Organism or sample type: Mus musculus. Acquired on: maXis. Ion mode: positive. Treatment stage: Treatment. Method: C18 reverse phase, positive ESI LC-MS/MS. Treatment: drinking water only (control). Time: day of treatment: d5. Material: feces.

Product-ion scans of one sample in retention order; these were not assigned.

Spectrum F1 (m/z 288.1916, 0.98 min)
86.0056=105
91.0553=216
96.0857=122
98.0936=105
103.0596=105
105.0694=140
117.0591=125
119.0585=191
120.0798=251
124.0433=125
129.0218=116
129.1000=134
130.0836=193
131.0793=176
134.0634=111
136.0744=116
143.1185=227
144.0438=190
144.1214=108
149.1179=119
153.0815=106
155.1100=116
157.1330=119
158.0624=177
162.0549=1000
163.0577=265
178.1004=245
184.1063=188
189.1166=119
199.9964=106
200.1370=111
211.1156=122
218.1597=140
223.9609=109
242.0105=260
265.0146=146

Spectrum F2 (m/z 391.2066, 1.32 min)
110.0697=133
120.0791=147
123.0787=203
129.0741=100
129.1068=190
138.0520=145
139.0682=123
143.0608=168
144.0797=316
150.0913=180
151.0426=106
152.1066=135
156.1044=135
164.1042=181
168.0997=145
174.0994=114
180.1065=152
194.0803=129
199.1107=110
200.0751=120
210.1060=121
212.1258=222
214.0869=103
216.1199=130
230.0411=120
230.1401=1000
231.1390=175
242.1026=173
290.0963=122
307.1671=360
308.1693=103
309.1809=101
314.2054=101
355.1849=302
356.1917=109
389.2485=127

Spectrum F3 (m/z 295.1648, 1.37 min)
80.0522=414
84.0782=289
91.0556=324
93.0679=297
103.0515=320
107.0494=461
108.0439=770
115.0889=309
119.0515=301
120.0377=340
120.0790=922
123.0905=301
124.0744=277
126.0508=324
128.0507=355
142.0710=355
144.0793=617
150.1028=344
152.9881=309
156.0821=293
166.0500=477
173.0954=348
174.0541=473
177.1013=418
178.0925=312
178.9824=289
179.9438=289
181.0602=293
186.0997=312
189.0593=277
197.1274=1000
198.1270=395
206.0067=332
216.0296=285
241.0639=320
251.1352=535

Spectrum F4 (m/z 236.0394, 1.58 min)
93.0736=82
95.0499=82
103.0535=154
105.0370=100
110.0699=152
116.0489=400
117.0851=90
120.0787=104
128.0450=76
134.0578=267
135.0671=118
144.0439=371
146.0594=98
148.0398=174
161.0452=96
162.0549=1000
162.1174=76
163.0580=147
164.1079=83
172.0147=76
178.0208=83
178.0730=81
183.0154=77
184.0066=109
187.9773=119
190.1495=78
192.0325=188
195.9768=109
200.0023=156
202.0174=196
205.0044=130
206.0101=91
209.0365=80
218.0151=171
220.0309=245
221.9483=97

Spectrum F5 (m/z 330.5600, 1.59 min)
134.0590=54
144.0455=104
148.0408=27
162.0551=1000
163.0578=134
164.0656=27
172.0047=26
174.0224=43
184.0055=42
190.0162=23
190.0514=29
192.0333=64
200.0016=43
202.0176=183
203.0210=35
206.0122=61
207.0155=24
208.0275=26
208.0588=79
210.0414=40
218.0116=80
220.0285=152
224.0236=49
234.0054=31
236.0228=51
238.0382=169
239.0384=24
246.0064=184
250.0002=30
254.0307=50
256.0494=67
264.0182=241
265.0213=34
282.0276=312
283.0285=61
300.0361=45

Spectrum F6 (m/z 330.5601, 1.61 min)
116.0492=38
116.0716=23
134.0595=78
144.0441=135
148.0392=28
162.0548=1000
163.0580=141
172.0052=23
174.0238=32
184.0058=50
190.0486=51
192.0329=39
200.0021=40
202.0176=148
203.0205=22
206.0111=67
208.0271=33
208.0596=40
210.0448=58
218.0127=55
220.0277=124
224.0237=75
234.0070=30
236.0229=64
238.0381=104
246.0067=177
254.0331=77
256.0472=75
264.0179=221
265.0212=31
282.0277=242
283.0331=37
300.0380=25

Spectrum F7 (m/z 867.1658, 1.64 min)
246.0060=24
264.0177=42
282.0284=56
453.0593=1000
454.0620=228
455.0652=46
471.0700=252
472.0724=75

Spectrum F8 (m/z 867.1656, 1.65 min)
246.0080=27
264.0165=37
282.0271=78
453.0597=1000
454.0622=203
455.0630=49
471.0705=265
472.0726=57

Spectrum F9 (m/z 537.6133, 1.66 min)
162.0555=1000
163.0582=144
190.0502=301
191.0525=29
208.0605=399
209.0636=57
236.0396=28
246.0064=219
247.0108=29
264.0179=287
265.0200=36
282.0286=404
283.0315=62
300.0381=49
453.0592=554
454.0639=115
455.0641=24
457.0511=24
471.0687=158
472.0734=25

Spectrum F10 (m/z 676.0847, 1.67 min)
144.0445=31
162.0536=77
190.0483=55
208.0605=51
371.0691=35
377.0276=40
378.0294=76
379.0374=73
380.0402=46
381.0508=137
393.0170=47
395.0406=37
396.0390=123
397.0478=267
398.0537=40
399.0614=221
400.0703=44
405.0159=35
411.0174=40
413.0398=33
421.0338=45
423.0249=299
424.0356=146
425.0405=147
426.0432=47
441.0357=92
442.0468=40
443.0503=31
451.0215=109
452.0200=31
453.0381=36
467.0357=58
468.0299=44
469.0312=1000
470.0340=313
471.0361=77

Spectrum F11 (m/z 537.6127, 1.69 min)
162.0552=1000
163.0588=104
190.0503=232
191.0522=37
202.0145=21
208.0603=444
209.0638=35
236.0385=74
246.0071=173
264.0179=291
265.0209=35
282.0286=388
283.0316=52
300.0413=32
453.0598=608
454.0621=137
455.0630=40
471.0708=159
472.0765=26

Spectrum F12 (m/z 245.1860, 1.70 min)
86.0966=42
89.0377=30
106.0618=33
107.0450=32
116.0487=199
117.0496=34
134.0603=162
136.0773=87
144.0452=292
145.0480=40
146.0644=39
162.0548=1000
163.0571=115
172.0069=49
174.0215=82
184.0084=107
190.0198=110
190.0506=37
192.0335=113
200.0026=116
202.0172=289
205.0020=30
206.0121=168
207.0138=35
208.0296=60
208.0605=31
210.0428=206
218.0119=128
220.0272=337
223.0147=34
224.0212=155
228.0571=80
234.0067=67
236.0235=111
238.0386=161
242.0334=29

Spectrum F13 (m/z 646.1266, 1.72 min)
162.0550=215
164.0622=114
190.0485=222
199.1792=100
208.0614=125
209.0607=144
211.0737=123
230.0425=1000
231.0454=282
268.1080=118
275.8252=116
284.1443=102
292.0840=112
339.1395=101
367.1194=226
378.1664=109
383.1131=243
392.4321=109
393.0652=172
404.1836=122
411.0779=450
412.0803=128
419.2123=143
436.1269=130
437.0829=690
438.0802=220
439.0730=540
439.1298=102
440.0670=288
447.1553=128
453.0583=205
455.2232=142
457.0801=296
478.7242=116
505.1151=105
644.0099=137

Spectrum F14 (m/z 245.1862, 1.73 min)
86.0959=417
90.0453=34
96.0039=33
103.0581=34
106.0655=65
107.0484=45
116.0511=125
134.0601=180
136.0774=62
144.0449=288
146.9989=35
148.0343=69
149.0943=42
162.0550=1000
163.0601=39
164.0494=43
172.0069=95
174.0221=72
174.0618=41
175.0072=32
184.0061=120
184.9911=33
188.0720=40
190.0181=64
192.0323=191
200.0011=45
202.0170=181
206.0123=207
208.0286=67
208.0564=44
210.0433=175
218.0122=98
220.0277=185
224.0228=82
236.0249=90
238.0375=82

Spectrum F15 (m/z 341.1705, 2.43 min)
86.0963=135
108.0438=1000
109.0478=138
110.0672=148
120.0455=87
120.0814=141
122.0605=164
123.0586=108
126.0542=528
132.0477=85
136.0718=90
137.0593=78
138.0540=393
142.1195=93
148.0390=178
149.0573=109
160.0793=73
166.0502=833
167.0511=118
170.1158=108
177.0549=96
183.1094=100
184.0928=105
187.0698=104
201.1592=79
213.0963=92
226.1441=78
251.1389=306
252.1411=80
255.0297=74
277.1553=73
288.1527=72
297.1444=814
298.1469=223
339.1518=72
341.1690=519

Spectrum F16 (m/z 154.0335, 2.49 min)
74.0127=54
80.0469=82
101.0402=64
103.0516=131
107.0430=70
116.8918=52
117.0568=170
118.0618=90
119.0510=56
120.0226=90
121.0746=59
128.0182=48
128.0479=1000
129.0459=49
129.8851=55
130.0666=105
133.0649=48
135.0282=53
135.0778=66
145.0489=99
146.0595=452
152.0185=84
152.0553=53

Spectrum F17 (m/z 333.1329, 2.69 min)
95.0493=87
109.0639=82
110.0685=104
117.0712=59
120.0818=145
121.0644=53
123.0434=1000
124.0459=64
137.0596=115
147.0453=56
149.0595=235
160.0529=55
161.0591=240
162.0622=80
163.0738=56
173.0596=133
174.0682=101
175.0760=94
185.0944=52
187.0756=118
205.0861=85
215.0804=51
226.0658=50
243.0655=98
251.0692=50
251.1051=64
255.0618=83
261.1326=54
264.0768=93
268.0707=131
269.0796=67
279.1010=61
282.0885=150
285.1111=71
289.2000=53
297.1133=79

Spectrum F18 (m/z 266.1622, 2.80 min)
93.0717=223
107.0484=267
108.0986=124
118.0617=200
120.0809=193
121.0859=165
122.0350=153
124.1165=118
125.0328=118
132.0568=115
133.0691=152
135.0974=124
137.0602=1000
138.0602=226
149.0632=121
150.1133=144
161.0611=252
165.0435=167
165.1379=381
167.0652=179
170.0556=132
176.0728=165
177.0545=344
191.0714=337
191.1140=179
194.1111=165
201.1291=199
202.1268=117
206.0882=123
208.0433=118
213.1060=115
219.0628=282
220.0642=167
222.0658=158
225.0914=215
261.0523=158

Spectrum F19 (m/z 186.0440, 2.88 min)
78.0384=119
91.0110=141
91.0551=249
93.0660=113
103.0536=468
105.0000=113
107.0487=1000
108.0503=181
114.9652=130
116.0271=157
121.0643=387
122.0708=108
123.1196=136
125.0395=132
126.0999=117
127.0908=200
130.0640=125
130.9793=123
134.9704=117
136.1160=134
137.0733=121
140.0522=117
144.0922=109
146.0773=113
149.0608=128
151.0150=113
157.0013=145
163.0137=158
163.1163=115
163.9832=109
171.8839=113
175.0060=128
177.0249=109
177.0911=130
178.9983=189
184.0766=147

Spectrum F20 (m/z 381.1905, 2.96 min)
95.0837=315
109.0985=299
110.0692=248
119.0857=489
120.0801=1000
131.0863=195
133.1006=200
136.0745=294
137.0597=197
137.0968=211
143.0855=384
147.0808=218
147.1172=330
158.1038=225
159.1178=203
169.1039=319
171.1163=259
177.0520=233
179.1052=200
197.1356=267
201.1226=242
207.1167=221
215.1391=255
217.1677=203
225.1623=385
227.1800=316
243.1770=323
245.1904=277
253.1580=456
261.1841=232
271.1684=886
273.1750=222
289.1786=477
290.1850=200
299.1661=448
317.1753=904

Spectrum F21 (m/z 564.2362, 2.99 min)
120.0789=182
129.1011=138
133.0635=82
137.0581=161
145.0265=136
173.1287=313
177.0552=1000
178.0577=154
179.0681=156
185.1652=98
186.1201=85
201.1227=124
213.1246=142
217.0875=86
250.1451=182
267.1692=490
268.1700=128
293.1486=120
295.0594=87
297.0755=83
307.0564=89
325.0685=110
334.0991=82
337.0676=114
371.1431=83
379.0799=164
380.0859=82
391.0810=137
409.0922=238
421.0854=86
427.1012=94
428.0956=81
433.0911=146
443.2146=134
457.1051=94
511.1256=98

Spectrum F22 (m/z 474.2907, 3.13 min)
84.0811=409
86.0969=437
89.0609=608
110.0696=384
112.0750=657
116.0695=518
120.0802=745
130.0512=452
130.0857=470
132.0985=346
137.0588=427
143.1176=533
157.0979=1000
157.1321=712
159.0728=558
159.0902=538
159.1121=404
162.0544=356
164.1075=490
169.1321=642
177.0535=520
187.1457=697
199.1456=409
201.1247=525
205.1166=523
212.1024=482
213.1262=470
213.1612=406
216.1206=406
225.1603=629
230.1116=520
245.1809=346
253.1591=485
272.1583=444
297.1902=492
389.1911=384

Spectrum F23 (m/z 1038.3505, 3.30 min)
96.0440=31
109.0278=116
117.0540=42
126.0557=33
127.0387=101
129.0541=30
138.0551=206
139.0572=28
144.0652=34
145.0494=115
163.0593=338
168.0647=189
169.0507=78
171.0653=41
186.0766=258
187.0606=193
189.0740=44
199.0599=52
204.0873=1000
205.0717=450
206.0739=32
217.0717=100
235.0812=384
236.0843=36
246.0959=26
253.0717=61
331.1016=40
349.1119=37
372.1293=31
397.1347=62
403.1244=31
408.1483=515
409.1530=107
439.1415=39
804.2766=28
1038.3442=65

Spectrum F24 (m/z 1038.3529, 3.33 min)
109.0280=74
126.0536=33
127.0403=87
138.0546=241
139.0596=25
144.0652=61
145.0494=143
163.0608=234
168.0656=245
169.0495=49
171.0665=27
186.0762=207
187.0603=220
189.0773=81
199.0615=26
204.0875=1000
205.0714=422
206.0758=46
217.0715=92
235.0806=310
236.0863=31
253.0700=59
263.1373=69
331.1026=51
343.0998=32
397.1341=42
403.1264=36
408.1497=476
409.1538=85
410.1496=27
439.1421=30
470.2274=43
585.2923=47
621.3130=63
805.2764=26
1038.3490=51

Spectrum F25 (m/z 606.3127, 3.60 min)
110.0685=278
116.0699=739
120.0814=928
159.0935=273
162.0556=274
169.1309=559
177.0559=400
180.0997=254
187.0699=259
187.1453=808
195.0781=353
200.0899=628
201.1243=331
204.0873=326
206.1008=473
213.0872=760
215.1387=515
216.1477=252
229.1548=338
231.0963=1000
233.1650=312
244.1126=293
261.1594=386
263.1384=846
264.1393=371
267.1128=262
301.0790=250
308.1608=501
316.1862=314
325.1744=511
333.1485=262
344.1789=326
360.1557=256
491.2454=362
492.2405=274
539.2855=434

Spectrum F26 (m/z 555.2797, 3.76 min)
81.0343=68
108.0425=92
116.0706=168
120.0794=96
129.0503=49
130.0633=51
136.0388=1000
137.0466=117
137.0579=84
137.0669=97
147.1162=51
150.0906=54
180.1019=51
187.1431=164
197.1418=58
201.0851=54
206.1210=49
215.1362=151
221.1289=240
222.1331=94
229.1179=63
233.1627=57
247.1365=59
249.1207=61
263.1393=102
265.1547=213
266.1532=64
266.1804=98
285.1087=54
362.2104=50
369.1731=49
508.3144=63
511.2556=168
512.2552=64
553.2551=55
555.2787=227

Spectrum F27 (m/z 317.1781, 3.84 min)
105.0680=35
106.0636=182
107.0487=313
107.0690=50
108.0816=46
117.0701=40
120.0803=64
121.0650=93
123.0426=122
124.0472=63
124.0768=54
126.0896=43
132.0792=51
134.0594=205
135.0661=124
136.0760=44
141.0703=40
145.0652=58
148.0750=1000
148.1103=50
149.0593=343
150.0626=63
159.0816=40
161.0608=127
162.0611=60
166.0858=542
167.0911=81
176.0714=124
177.0554=59
188.1091=36
194.0812=399
234.0941=44
259.1422=40
261.0912=70
279.1006=67
301.1602=43

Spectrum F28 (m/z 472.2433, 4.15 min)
107.0829=39
108.0441=37
110.0732=35
111.0728=54
116.0698=41
120.0808=35
124.0754=67
129.1031=43
131.0674=56
133.1007=33
136.1138=34
151.1118=34
157.0721=37
168.0643=139
169.0751=33
180.1024=1000
181.1063=89
182.0487=35
183.1147=65
187.1497=36
206.1170=37
211.0632=40
223.1573=35
229.0741=65
247.0923=44
303.1706=119
304.1708=37
331.1599=39
333.1725=54
347.1606=146
348.1640=40
351.1827=156
352.1900=42
369.1942=121
433.1520=64
451.1689=49

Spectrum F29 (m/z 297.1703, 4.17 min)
96.0785=54
108.0806=70
110.0603=167
120.0792=55
121.0893=56
124.0751=151
125.0832=140
126.0906=84
136.0761=378
152.0713=53
164.0700=232
166.0871=66
179.0973=53
180.1024=79
196.0994=53
197.1078=83
209.1178=68
210.1175=95
211.1220=695
212.1293=270
224.1301=112
225.1378=201
226.1463=103
239.1552=105
263.1540=54
265.1327=76
267.1417=87
269.1277=225
270.1355=190
271.1417=244
272.1487=72
283.1422=285
284.1463=102
285.1590=1000
286.1613=241
287.1656=62

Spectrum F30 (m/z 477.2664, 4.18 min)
91.0613=33
95.0865=50
97.0652=35
120.0790=96
131.0704=37
133.0986=38
135.1160=52
137.0606=48
143.0882=48
151.0750=41
159.0814=41
159.1178=35
162.0537=37
173.0916=34
175.0897=41
175.1479=41
177.1304=39
180.1008=34
187.1426=79
220.1325=34
225.1326=33
230.0921=39
247.1367=35
249.0899=46
260.1730=37
263.1360=47
289.1464=48
351.1844=86
369.1948=46
405.2454=948
406.2491=194
407.2437=42
419.2625=41
441.2617=37
475.2581=53
477.2640=1000

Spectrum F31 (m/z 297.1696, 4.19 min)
96.0796=238
107.0474=91
110.0590=215
120.0778=76
121.0856=105
122.0596=77
124.0756=640
125.0820=186
126.0918=200
132.0796=83
136.0752=447
148.0750=78
164.0709=474
166.0875=84
180.1026=167
197.1052=158
210.1220=145
211.1234=527
212.1282=570
213.1321=147
223.1232=92
224.1305=183
225.1382=502
226.1448=207
227.1455=86
239.1506=181
255.1091=93
265.1321=118
269.1287=338
270.1351=245
271.1429=181
272.1466=86
282.1351=100
283.1449=238
285.1585=1000
286.1629=241

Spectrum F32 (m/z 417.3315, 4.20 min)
95.0833=656
97.0631=313
98.0643=278
107.0511=415
109.0989=372
116.0691=309
119.0822=290
120.0813=728
121.0614=337
133.1003=654
135.1146=282
136.0798=372
147.0797=386
149.0993=407
177.0548=325
198.1498=317
205.0841=292
210.1457=309
230.1749=955
242.1741=561
245.1840=611
251.1014=290
258.1672=605
270.1658=323
275.1973=335
278.2176=356
294.1364=564
295.1417=311
295.2245=358
345.1879=337
364.2842=366
382.2963=552
399.3220=423
400.3060=568
415.2566=294
417.3274=1000

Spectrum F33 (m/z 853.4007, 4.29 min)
136.0787=59
137.0593=60
149.0577=55
177.0556=94
201.0541=98
220.1300=65
237.1579=75
250.1418=110
263.1395=74
267.1697=49
291.0664=65
293.0760=64
298.1062=146
315.1335=305
316.1332=89
323.0912=1000
324.0936=184
353.2444=60
420.1432=56
421.1708=68
422.1615=145
423.1620=95
437.1691=102
439.1851=713
440.1888=200
493.1975=107
559.2408=116
585.2195=71
587.2358=528
588.2401=199
589.2484=142
615.2347=53
617.2499=362
618.2513=154
619.2466=59
853.4000=91

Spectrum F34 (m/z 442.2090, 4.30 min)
137.0597=1000
138.0632=105
147.1169=29
177.0548=62
179.0717=173
180.0743=27
185.1363=32
201.0555=262
235.0768=35
237.0966=32
248.0472=39
250.1434=476
251.1458=106
256.0605=127
257.0642=30
263.0709=49
265.0876=39
265.1500=32
267.1697=235
280.0761=46
281.0779=31
291.0663=137
292.0663=53
297.1088=50
298.1075=96
309.1128=30
315.1324=37
323.0910=592
324.0949=165
352.1127=30
394.1665=35
395.1781=37
422.1608=208
423.1630=51
439.1864=167
440.1854=64

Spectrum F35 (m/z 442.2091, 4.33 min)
110.0724=80
121.1010=63
122.1005=61
130.0482=61
130.0870=64
137.0596=1000
138.0637=112
145.0257=59
145.1001=78
151.0766=71
177.0547=347
179.0700=116
199.1444=61
201.0565=218
209.1335=84
214.1375=63
215.1803=63
229.0852=66
250.1439=434
251.1487=86
256.0595=339
257.0617=106
263.0694=73
265.0819=64
267.1697=149
291.0641=73
297.1523=66
298.1107=113
313.1013=61
323.0911=486
324.0988=109
325.0995=75
422.1571=126
423.1548=63
439.1827=145
440.2386=62

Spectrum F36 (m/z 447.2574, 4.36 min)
88.0204=27
107.0841=33
110.0699=31
120.0802=22
134.0296=23
136.0621=30
137.0570=28
137.0965=23
140.1076=41
145.0286=45
145.1033=29
147.1156=33
157.0982=27
159.1180=43
161.1305=37
163.1102=28
177.0538=57
197.1337=23
209.1325=23
223.1301=34
225.0930=28
268.1145=23
275.1948=27
276.1795=23
287.2020=33
293.2118=64
317.1931=38
319.2386=26
375.2341=1000
376.2376=244
377.2453=34
395.2906=28
429.2953=25
444.3558=23
445.2595=36
447.2565=689

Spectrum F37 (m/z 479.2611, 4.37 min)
102.0550=171
110.0699=204
111.0779=189
121.0630=219
121.1000=185
133.0695=136
133.0972=153
145.1017=147
147.0820=140
152.0565=303
156.0744=317
161.1367=161
163.1108=167
170.0773=151
171.1185=138
173.1284=171
198.0578=137
199.1116=131
205.1262=137
209.1876=221
210.1922=132
225.1697=208
229.1612=170
249.1071=133
250.1315=143
251.1235=1000
252.1273=174
253.1320=211
261.2195=175
263.1373=135
275.2014=191
293.2097=235
305.1479=131
307.1884=148
341.1995=152
459.2311=137

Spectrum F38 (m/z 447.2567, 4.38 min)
107.0853=46
109.0999=31
120.0830=47
121.1013=42
123.1144=37
134.0306=28
135.1153=52
136.0618=67
137.1339=28
147.0787=35
147.1181=40
156.0806=27
157.1044=33
169.1031=27
173.0958=29
177.0569=49
193.1186=31
208.1273=29
223.1329=34
267.1732=30
275.1974=35
277.2097=34
289.2156=31
293.2100=30
298.2008=30
302.0681=29
317.1963=36
333.1711=29
349.1830=28
351.1865=32
375.2349=971
376.2374=211
389.2488=31
395.2975=27
445.2543=73
447.2573=1000

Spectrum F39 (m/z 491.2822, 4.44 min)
116.0711=33
120.0823=66
121.1009=56
128.0685=47
128.1072=35
130.0855=41
135.1149=29
136.0762=33
147.1154=40
149.0951=51
169.1025=37
183.1106=29
201.1257=29
205.0852=35
211.1467=26
233.1571=28
255.1379=27
255.1700=80
261.1484=35
273.1422=39
283.1617=27
304.1925=38
333.1755=31
344.2245=32
351.1864=38
369.1907=46
389.2386=39
407.2519=67
412.2794=29
419.2610=886
420.2654=196
421.2699=28
433.2766=26
457.3042=30
475.3145=53
491.2831=1000

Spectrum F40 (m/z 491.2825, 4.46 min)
105.0686=78
109.1000=56
116.0703=82
121.0656=70
123.0816=42
125.0974=44
130.0884=52
133.1018=66
135.0808=46
137.1020=57
143.0862=64
147.1182=56
149.0952=41
173.1350=41
175.1154=48
177.0903=44
180.1010=87
204.0645=68
215.1437=41
217.1181=43
233.1689=49
255.1700=79
265.1584=41
318.2777=48
319.2794=42
323.1340=46
351.1859=70
367.1283=443
368.1341=243
369.1406=103
369.1992=50
407.2553=49
419.2613=816
420.2625=222
433.2802=70
491.2831=1000
